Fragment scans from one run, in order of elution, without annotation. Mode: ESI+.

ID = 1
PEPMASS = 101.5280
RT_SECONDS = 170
Product m/z | relative abundance
---: | ---:
56.9655 | 1000
70.0131 | 191
79.0183 | 568
88.0235 | 162

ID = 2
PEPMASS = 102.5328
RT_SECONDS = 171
Product m/z | relative abundance
---: | ---:
56.9655 | 1000
70.0131 | 126
79.0184 | 423
88.0236 | 206

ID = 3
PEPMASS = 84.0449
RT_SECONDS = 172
Product m/z | relative abundance
---: | ---:
56.0502 | 212
60.9584 | 19
72.0285 | 14
84.0448 | 1000

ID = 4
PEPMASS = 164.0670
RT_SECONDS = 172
Product m/z | relative abundance
---: | ---:
80.9453 | 68
81.9456 | 86
82.0141 | 161
84.9600 | 70
100.0247 | 1000
116.9664 | 91
117.9659 | 161
118.0350 | 213
118.0656 | 42
123.0407 | 42
136.0757 | 42
139.9820 | 122
140.9821 | 258
141.0248 | 593
164.0700 | 44

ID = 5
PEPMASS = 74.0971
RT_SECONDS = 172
Product m/z | relative abundance
---: | ---:
56.0502 | 186
57.0342 | 54
57.0706 | 16
74.0970 | 1000

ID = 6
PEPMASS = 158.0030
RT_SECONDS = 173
Product m/z | relative abundance
---: | ---:
78.9975 | 240
97.0079 | 652
106.9922 | 600
125.0025 | 1000
130.0080 | 58
148.0184 | 63

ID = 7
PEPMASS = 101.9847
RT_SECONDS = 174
Product m/z | relative abundance
---: | ---:
56.9655 | 1000
70.0131 | 142
79.0184 | 527
88.0235 | 280

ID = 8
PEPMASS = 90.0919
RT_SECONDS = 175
Product m/z | relative abundance
---: | ---:
56.9655 | 1000
72.0814 | 266
79.0185 | 157
88.0235 | 107
90.0919 | 176

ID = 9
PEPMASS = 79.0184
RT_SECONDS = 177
Product m/z | relative abundance
---: | ---:
56.9655 | 1000
63.9985 | 234
67.5106 | 158
71.5635 | 52
79.0218 | 419

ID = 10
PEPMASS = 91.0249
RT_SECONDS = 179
Product m/z | relative abundance
---: | ---:
56.9655 | 1000
70.0129 | 44
79.0184 | 239
88.0237 | 59

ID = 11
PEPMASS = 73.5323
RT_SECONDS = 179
Product m/z | relative abundance
---: | ---:
52.4149 | 42
56.0502 | 1000
57.0343 | 263
57.0708 | 40
71.0297 | 158

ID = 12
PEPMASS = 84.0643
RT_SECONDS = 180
Product m/z | relative abundance
---: | ---:
56.0502 | 1000
60.9584 | 54

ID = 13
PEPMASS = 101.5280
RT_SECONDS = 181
Product m/z | relative abundance
---: | ---:
56.9655 | 1000
70.0131 | 205
79.0183 | 590
88.0235 | 157

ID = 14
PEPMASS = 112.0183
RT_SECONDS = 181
Product m/z | relative abundance
---: | ---:
56.9655 | 411
61.0402 | 192
68.0080 | 355
70.9424 | 123
77.0134 | 668
86.0186 | 333
89.0024 | 1000
98.0075 | 523
107.0126 | 44

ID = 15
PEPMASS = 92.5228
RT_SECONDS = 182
Product m/z | relative abundance
---: | ---:
60.9584 | 1000
62.8629 | 62
69.5069 | 105
70.5464 | 319
74.3846 | 58
77.6284 | 58
78.5121 | 83
79.1260 | 54
81.0150 | 64

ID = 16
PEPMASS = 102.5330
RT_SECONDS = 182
Product m/z | relative abundance
---: | ---:
56.9655 | 1000
70.0132 | 104
79.0184 | 403
88.0237 | 224

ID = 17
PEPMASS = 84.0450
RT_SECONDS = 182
Product m/z | relative abundance
---: | ---:
56.0502 | 232
60.9583 | 16
84.0448 | 1000

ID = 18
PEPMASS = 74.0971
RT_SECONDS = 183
Product m/z | relative abundance
---: | ---:
56.0502 | 168
57.0342 | 62
57.0706 | 13
74.0970 | 1000

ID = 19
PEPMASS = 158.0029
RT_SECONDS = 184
Product m/z | relative abundance
---: | ---:
56.9655 | 43
78.9976 | 221
97.0079 | 661
106.9922 | 588
125.0026 | 1000
130.0080 | 67
148.0184 | 73

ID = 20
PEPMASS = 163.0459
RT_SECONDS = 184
Product m/z | relative abundance
---: | ---:
80.9456 | 336
84.9601 | 137
98.9558 | 99
116.9663 | 599
122.0192 | 68
138.0344 | 55
139.9820 | 1000
140.0297 | 846
163.0458 | 402

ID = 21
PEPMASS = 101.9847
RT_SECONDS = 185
Product m/z | relative abundance
---: | ---:
56.9655 | 1000
70.0131 | 121
79.0184 | 514
88.0236 | 246

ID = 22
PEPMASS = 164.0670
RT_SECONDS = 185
Product m/z | relative abundance
---: | ---:
56.9655 | 43
82.0143 | 169
100.0247 | 1000
116.9663 | 81
117.9663 | 135
118.0352 | 293
123.0404 | 111
140.0299 | 40
140.9822 | 269
141.0247 | 504

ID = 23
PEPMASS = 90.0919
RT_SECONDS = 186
Product m/z | relative abundance
---: | ---:
56.9655 | 1000
72.0813 | 424
79.0185 | 104
88.0235 | 63
90.0919 | 294

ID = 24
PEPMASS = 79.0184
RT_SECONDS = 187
Product m/z | relative abundance
---: | ---:
56.9655 | 1000
61.0113 | 193
63.9984 | 358
67.5103 | 97
71.5649 | 58
76.5160 | 43
79.0217 | 633

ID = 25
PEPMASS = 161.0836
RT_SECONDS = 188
Product m/z | relative abundance
---: | ---:
56.9655 | 276
60.9583 | 107
78.9504 | 119
84.9601 | 219
95.0860 | 81
97.9920 | 48
102.9703 | 42
113.9640 | 130
114.9709 | 185
119.9576 | 48
120.0236 | 47
137.9870 | 322
138.0342 | 1000

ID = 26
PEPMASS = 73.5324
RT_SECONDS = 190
Product m/z | relative abundance
---: | ---:
55.0552 | 72
56.0502 | 1000
57.0342 | 372
70.6587 | 43
70.6621 | 186
71.0298 | 56

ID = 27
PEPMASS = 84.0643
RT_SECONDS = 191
Product m/z | relative abundance
---: | ---:
56.0502 | 1000
60.9583 | 53

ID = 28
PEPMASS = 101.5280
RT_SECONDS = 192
Product m/z | relative abundance
---: | ---:
56.9655 | 1000
70.0131 | 202
79.0183 | 563
88.0235 | 161

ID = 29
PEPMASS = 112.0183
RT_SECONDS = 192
Product m/z | relative abundance
---: | ---:
56.9655 | 612
59.0029 | 55
61.0403 | 268
68.0080 | 477
70.9425 | 107
77.0133 | 997
86.0183 | 247
88.9528 | 41
89.0023 | 1000
90.9201 | 40
98.0077 | 787

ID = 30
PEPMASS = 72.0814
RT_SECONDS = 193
Product m/z | relative abundance
---: | ---:
53.0392 | 20
55.0185 | 23
55.0550 | 414
56.0502 | 21
57.0580 | 111
72.0814 | 1000

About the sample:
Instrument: Q Exactive Plus
Preparation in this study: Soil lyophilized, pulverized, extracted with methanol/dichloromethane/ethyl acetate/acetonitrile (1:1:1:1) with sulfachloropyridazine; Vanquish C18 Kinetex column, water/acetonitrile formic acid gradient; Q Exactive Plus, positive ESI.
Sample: setting: city: Binger; extract: methanol/dichloromethane/ethyl acetate/acetonitrile 1:1:1:1; method: C18 reverse phase, positive mode, Q Exactive Plus; material: backyard soil; state: OK
Dataset: Universtiy of Oklahoma USA soils 2019
